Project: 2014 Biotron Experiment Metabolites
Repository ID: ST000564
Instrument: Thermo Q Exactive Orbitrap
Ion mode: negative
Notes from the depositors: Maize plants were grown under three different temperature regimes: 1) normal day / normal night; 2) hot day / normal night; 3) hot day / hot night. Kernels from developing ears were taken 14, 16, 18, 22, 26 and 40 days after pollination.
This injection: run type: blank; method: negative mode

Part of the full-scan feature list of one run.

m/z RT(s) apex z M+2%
91.003 928 6.6e6 - -
745.504 930 4.0e5 - -
96.969 931 1.5e5 - -
92.006 932 1.5e5 - -
295.227 933 2.9e5 1 -
140.986 934 1.6e5 - -
91.003 934 6.8e6 - -
746.504 934 1.8e5 - -
142.981 938 1.5e5 - -
826.559 939 1.3e6 - -
92.006 941 1.7e5 - -
91.003 943 6.6e6 - -
142.982 945 1.6e5 - -
91.003 948 6.4e6 - -
827.563 950 6.3e5 - -
140.986 950 1.7e5 - -
91.003 955 6.2e6 - -
140.986 957 1.7e5 - -
91.003 958 6.4e6 - -
91.003 961 6.4e6 1 -
828.568 961 2.5e5 - -
823.558 962 2.9e5 1 16
894.548 962 1.9e5 - -
91.003 969 6.3e6 - -
142.982 969 1.6e5 - -
140.986 973 1.8e5 - -
831.597 973 9.3e5 - -
91.003 975 6.6e6 - -
142.982 979 1.6e5 - -
91.003 980 5.9e6 - -
832.604 980 3.9e5 - -
91.003 981 6.3e6 - -
106.041 982 1.8e5 - -
898.577 983 2.5e5 - -
533.182 983 2.4e5 1 -
830.591 984 1.8e6 - -
142.982 985 1.6e5 - -
140.986 986 1.8e5 - -
91.003 987 6.3e6 - -
91.003 992 5.9e6 - -
142.982 994 1.6e5 - -
140.986 997 1.8e5 - -
91.003 998 6.6e6 - -
802.560 999 1.1e6 - -
870.547 999 1.7e5 - -
786.575 999 5.2e5 1 -
142.982 999 1.8e5 - -
142.982 1000 1.8e5 - -
803.564 1001 5.3e5 - -
91.003 1002 7.0e6 - -
142.982 1003 1.8e5 - -
91.003 1004 7.0e6 - -
142.982 1004 1.8e5 - -
804.569 1005 2.0e5 - -
91.003 1006 7.4e6 - -
91.003 1008 7.3e6 - -
89.024 1008 2.1e5 - -
91.003 1009 7.7e6 - -
535.178 1009 1.7e5 - -
112.999 1010 2.1e5 - -
807.499 1011 2.6e5 - -
806.494 1012 4.8e5 - -
142.982 1012 1.9e5 - -
738.506 1013 3.3e6 1 11
132.868 1014 3.7e5 - -
91.003 1015 8.1e6 - -
92.006 1017 2.0e5 - -
162.982 1018 1.7e5 1 -
91.003 1019 8.2e6 - -
157.012 1019 2.9e5 - -
83.025 1021 3.2e7 - -
123.007 1021 2.0e5 - -
131.036 1021 3.1e7 - -
116.025 1021 2.1e7 - -
106.041 1021 1.7e7 - -
92.025 1021 1.7e7 1 -
117.021 1021 1.5e7 - -
110.036 1021 9.2e6 - -
141.021 1021 8.4e6 - -
107.036 1021 7.4e6 - -
120.020 1021 7.0e6 - -
130.041 1021 6.7e6 - -
143.036 1021 5.9e6 - -
157.052 1021 5.6e6 - -
155.036 1021 5.0e6 1 -
134.036 1021 4.7e6 - -
156.031 1021 4.5e6 - -
170.047 1021 4.5e6 - -
133.052 1021 4.5e6 1 -
130.028 1021 4.3e6 - -
158.047 1021 4.2e6 - -
147.031 1021 3.8e6 - -
121.028 1021 3.5e6 - -
93.009 1021 3.1e6 1 -
91.030 1021 3.0e6 1 24
161.047 1021 2.9e6 - -
172.063 1021 2.8e6 - -
159.031 1021 2.7e6 - -
119.025 1021 2.7e6 - -
142.041 1021 2.6e6 - -
128.013 1021 2.3e6 - -
119.036 1021 2.3e6 - -
120.057 1021 2.3e6 - -
182.047 1021 2.2e6 1 -
184.062 1021 2.1e6 - -
140.025 1021 2.1e6 - -
135.031 1021 2.1e6 1 18
95.025 1021 1.8e6 - -
168.031 1021 1.8e6 1 -
99.020 1021 1.8e6 - -
145.016 1021 1.5e6 - -
144.031 1021 1.5e6 - -
121.052 1021 1.5e6 - -
154.028 1021 1.4e6 - -
136.052 1021 1.3e6 - -
124.052 1021 1.2e6 - -
150.031 1021 1.2e6 - -
144.056 1021 1.1e6 - -
109.040 1021 9.4e5 - -
148.051 1021 9.4e5 - -
147.067 1021 9.3e5 - -
80.025 1021 9.0e5 - -
180.031 1021 8.9e5 - -
94.004 1021 8.7e5 - -
171.067 1021 8.5e5 - -
165.042 1021 8.3e5 - -
129.021 1021 8.1e5 - -
200.058 1021 7.7e5 - -
163.062 1021 7.0e5 - -
165.020 1021 6.9e5 - -
152.939 1021 6.6e5 - -
91.013 1021 6.5e5 - -
155.024 1021 6.4e5 - -
111.020 1021 6.4e5 - -
175.062 1021 6.2e5 - -
138.031 1021 5.7e5 - -
171.042 1021 5.5e5 - -
136.015 1021 5.4e5 - -
121.015 1021 5.3e5 - -
135.020 1021 4.5e5 - -
164.046 1021 4.5e5 - -
177.042 1021 4.1e5 - -
127.944 1021 4.0e5 - -
174.078 1021 3.8e5 - -
202.073 1021 3.7e5 - -
135.067 1021 3.7e5 - -
126.031 1021 3.6e5 - -
162.054 1021 3.5e5 - -
118.028 1021 3.3e5 - -
82.040 1021 3.3e5 - -
96.009 1021 3.3e5 - -
153.020 1021 3.3e5 - -
163.026 1021 3.1e5 - -
145.047 1021 3.1e5 - -
140.046 1021 2.9e5 - -
195.055 1021 2.9e5 - -
115.013 1021 2.8e5 - -
179.057 1021 2.7e5 - -
152.046 1021 2.6e5 - -
129.046 1021 2.6e5 - -
193.942 1021 2.5e5 - -
149.952 1021 2.5e5 - -
104.001 1021 2.4e5 - -
109.023 1021 2.3e5 - -
153.033 1021 2.3e5 - -
84.022 1021 2.2e5 - -
213.089 1021 2.1e5 - -
108.033 1021 2.0e5 - -
179.023 1021 1.9e5 - -
162.067 1021 1.9e5 - -
201.041 1021 1.9e5 - -
152.013 1021 1.7e5 - -
235.073 1021 1.7e5 - -
122.023 1021 1.7e5 - -
193.052 1021 1.7e5 - -
173.083 1021 1.6e5 - -
204.052 1021 1.6e5 - -
129.029 1021 1.6e5 - -
166.041 1022 2.3e5 - -
83.024 1022 3.2e7 1 -
120.044 1022 1.6e6 1 -
82.017 1022 1.1e6 - -
108.056 1022 8.6e5 - -
125.035 1022 5.5e5 - -
123.044 1022 2.7e5 - -
164.034 1022 2.1e5 - -
98.012 1022 1.9e5 - -
106.041 1022 1.6e7 1 -
105.033 1022 3.9e6 - -
119.049 1022 3.7e6 1 3
132.056 1022 1.8e6 - -
124.028 1022 1.4e6 1 -
134.060 1022 1.1e6 1 -
80.916 1022 1.1e6 - -
78.918 1022 9.4e5 - -
96.032 1022 5.9e5 - -
119.044 1022 5.6e5 - -
84.008 1022 4.8e5 - -
104.038 1022 3.3e5 - -
146.060 1022 2.9e5 - -
114.010 1023 2.5e6 - -
117.033 1023 1.8e6 - -
79.017 1023 9.1e5 - -
93.033 1023 4.6e5 - -
171.934 1023 3.9e5 - -
167.939 1023 2.7e5 - -
90.017 1023 2.7e5 - -
182.059 1023 2.4e5 - -
131.025 1023 2.0e5 - -
130.017 1023 1.9e5 - -
89.998 1023 1.9e5 - -
128.038 1023 1.7e5 - -
152.025 1023 1.6e5 - -
85.004 1023 6.2e5 - -
88.006 1023 5.9e5 - -
148.945 1023 2.6e5 - -
77.014 1023 2.0e5 - -
146.939 1023 1.6e5 - -
117.046 1023 4.8e5 - -
90.009 1025 8.8e6 - -
89.014 1025 5.8e6 - -
103.017 1025 2.7e6 - -
114.010 1025 2.5e6 - -
115.030 1025 1.5e6 - -
113.014 1025 9.4e5 1 -
127.017 1025 7.5e5 - -
102.022 1025 5.3e5 - -
146.047 1025 4.6e5 - -
108.949 1025 3.0e5 - -
117.009 1025 2.9e5 - -
138.010 1025 2.5e5 - -
153.033 1025 2.5e5 - -
141.033 1025 2.0e5 - -
120.033 1025 1.9e5 - -
128.038 1025 1.5e5 - -
79.029 1025 1.3e6 - -
78.022 1025 6.9e5 - -
94.004 1025 3.4e5 - -
87.019 1025 2.8e5 - -
109.942 1025 2.3e5 - -
147.020 1025 1.8e5 - -
126.022 1025 1.8e5 - -
80.974 1026 2.9e5 - -
90.009 1027 6.8e6 - -
133.945 1028 4.5e5 - -
124.944 1028 3.3e5 - -
149.940 1028 2.0e5 - -
112.006 1028 1.6e5 - -
126.010 1029 2.7e5 - -
138.010 1029 1.9e5 - -
127.018 1030 6.3e5 - -
114.010 1030 1.7e6 - -
88.006 1030 9.9e5 - -
119.025 1030 6.9e5 - -
112.007 1030 1.8e5 - -
127.018 1032 5.7e5 - -
74.003 1032 1.7e5 - -
92.025 1034 2.5e6 - -
88.006 1034 7.6e5 - -
90.009 1034 3.6e6 - -
103.017 1040 4.2e5 - -
